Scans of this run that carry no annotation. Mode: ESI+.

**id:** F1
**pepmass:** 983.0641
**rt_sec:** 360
922.0001(100)
923.0175(20)
756.8018(13)
907.7442(13)
599.2126(13)
921.6487(12)
904.9835(11)
790.7533(11)
221.0867(10)
698.7819(10)
903.0148(10)
393.0526(10)
272.9596(9)
556.1218(9)
928.9387(9)
453.2166(9)
862.0641(9)
659.2518(8)
813.3344(8)
906.8422(8)
232.8349(8)
878.9822(8)
824.8150(7)
738.9684(7)
656.0953(6)
713.0785(6)
729.3129(6)
808.0244(6)

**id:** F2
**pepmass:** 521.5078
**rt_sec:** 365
395.4770(100)
424.4768(64)
424.9870(61)
516.4916(56)
451.9917(54)
489.6607(54)
423.4779(52)
386.9823(49)
351.9768(48)
434.9471(47)
418.8445(46)
336.1214(46)
421.0736(43)
336.1731(42)
486.9094(39)
355.9613(37)
462.7595(37)
495.1620(37)
309.1640(36)
469.0766(35)
507.0963(35)
399.1264(34)
307.0240(33)
499.0237(32)
463.2442(31)
360.0659(31)
306.0417(30)
452.4937(30)

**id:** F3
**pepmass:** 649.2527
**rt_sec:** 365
336.1180(100)
337.1207(18)
486.3398(17)
647.4486(17)
425.0536(17)
328.0913(15)
647.3665(13)
493.0895(12)
514.9076(11)
503.0435(9)
348.9498(9)
292.9333(9)
451.6626(9)
569.0131(8)
489.3944(7)

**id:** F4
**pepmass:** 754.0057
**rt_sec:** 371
711.9562(100)
713.9576(25)
719.0237(10)
715.0060(8)
375.0581(7)
693.9708(7)
537.7468(7)
712.9714(7)
390.8117(6)
548.8178(6)
264.9054(6)
494.2561(6)
497.0969(6)
676.6952(5)
445.0058(5)
707.0695(5)
751.4147(5)
701.8782(5)
500.9550(5)
485.0092(4)
715.9541(4)
398.0039(4)
545.0201(4)
575.9939(4)
653.0364(4)
695.3953(4)

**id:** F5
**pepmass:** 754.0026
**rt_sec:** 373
711.9547(100)
713.9459(26)
712.9704(11)
608.0955(11)
487.9276(10)
592.7064(9)
457.7996(9)
546.9153(9)
494.8604(8)
656.9836(8)
656.9563(8)
658.9824(8)
714.9622(7)
728.3450(7)
579.9205(6)
290.8621(6)
560.8781(5)
696.2960(5)
649.9980(5)
642.8154(5)
531.0492(5)
582.9250(5)
591.0936(5)
708.9877(5)
714.0678(5)
704.9230(4)

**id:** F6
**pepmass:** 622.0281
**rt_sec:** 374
622.0262(100)
595.0026(14)
337.0787(13)
276.9382(12)
619.4221(11)
291.8882(10)
481.9024(10)
442.8750(10)
457.1692(10)
539.9977(10)
437.1420(9)
583.2375(9)
256.9556(9)
398.9209(8)
491.0255(8)
588.8350(8)
542.9915(8)
413.9741(6)
558.0392(6)
579.0347(6)
401.1281(6)
619.1000(6)
254.8852(6)
558.8292(5)

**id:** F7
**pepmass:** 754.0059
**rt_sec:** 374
711.9504(100)
713.9718(52)
712.9778(22)
429.0751(16)
274.0492(16)
431.9077(15)
614.1411(14)
336.1169(14)
378.9690(14)
295.0683(13)
529.1617(13)
314.0627(13)
345.9486(13)
566.9138(11)
712.9284(11)
483.1263(11)
601.9387(11)
670.0498(11)
602.9412(11)
676.0208(10)
475.8056(9)
714.9634(9)
473.3398(9)
671.0282(9)
718.9774(9)
631.5732(9)
577.0841(8)
579.9452(8)

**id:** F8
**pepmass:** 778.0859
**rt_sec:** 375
693.9949(100)
694.9881(29)
553.0153(24)
190.0054(19)
695.0304(18)
565.9290(16)
386.8770(15)
260.8979(15)
756.3838(13)
413.2776(12)
683.0206(12)
449.9603(12)
634.9885(12)
305.0630(12)
352.9440(12)
480.1684(11)
653.9910(11)
398.9208(10)
468.8650(10)
376.8965(10)
417.1541(10)
775.3631(9)
557.0984(9)
694.2725(9)
725.0887(8)
364.8082(8)
412.9217(8)
590.4948(7)

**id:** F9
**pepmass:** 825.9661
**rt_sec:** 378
825.9688(100)
823.0402(15)
822.0177(12)
604.0085(7)
767.0443(6)
234.9768(5)
563.0114(5)
590.4882(5)
729.0029(5)
479.1407(5)
326.9796(5)
554.9172(5)
415.1138(5)
576.5040(5)
685.0523(5)
561.6617(5)
582.9337(4)
504.7311(4)
426.9478(4)
578.6025(4)
532.7045(4)
488.7695(4)
454.9920(4)
577.9873(4)
400.9787(3)
654.1542(3)
572.6642(3)
773.1446(3)

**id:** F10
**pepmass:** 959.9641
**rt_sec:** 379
958.0023(100)
699.0939(19)
211.0538(18)
577.5283(18)
278.7615(17)
441.2824(16)
915.4245(16)
269.9911(15)
484.7994(15)
451.9957(14)
496.7758(14)
620.3474(14)
901.8975(14)
398.8755(14)
702.9371(14)
745.0989(14)
576.9974(14)
693.6610(13)
768.1087(13)
904.1855(13)
388.9469(12)
814.1865(12)
902.7000(11)
601.7382(11)
796.9459(11)
942.9764(11)
706.9612(10)
923.9816(10)

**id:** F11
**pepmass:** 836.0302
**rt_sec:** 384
808.0023(100)
836.0281(84)
808.0700(19)
809.0500(16)
586.4058(13)
685.7152(13)
490.1243(12)
579.8560(11)
226.9889(11)
404.9804(11)
693.9882(11)
535.0457(11)
617.0027(10)
580.9905(10)
624.9931(10)
771.0652(10)
645.0268(10)
675.9815(10)
642.3992(9)
706.0534(9)
793.1234(9)
505.0379(9)
465.1935(8)
797.1268(8)
770.4707(8)
512.8064(8)
661.0562(8)
720.8471(7)

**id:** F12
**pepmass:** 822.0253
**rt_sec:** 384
693.9577(100)
682.8727(88)
689.9592(88)
756.9982(81)
299.1649(74)
719.0259(74)
184.9996(73)
178.8939(72)
726.0503(70)
651.0084(69)
446.8264(64)
540.8029(64)
688.9123(58)
548.6143(57)
644.9973(55)
476.1136(54)
610.6310(53)
763.2747(53)
211.1396(52)
567.1286(51)
489.1864(49)
608.8577(49)
756.0448(47)
520.7512(46)
670.0546(45)
644.4108(44)
491.9430(43)
525.8688(41)

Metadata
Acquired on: maXis
Method: C18 reversed phase, ESI, maXis Q-TOF
Run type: standard
Data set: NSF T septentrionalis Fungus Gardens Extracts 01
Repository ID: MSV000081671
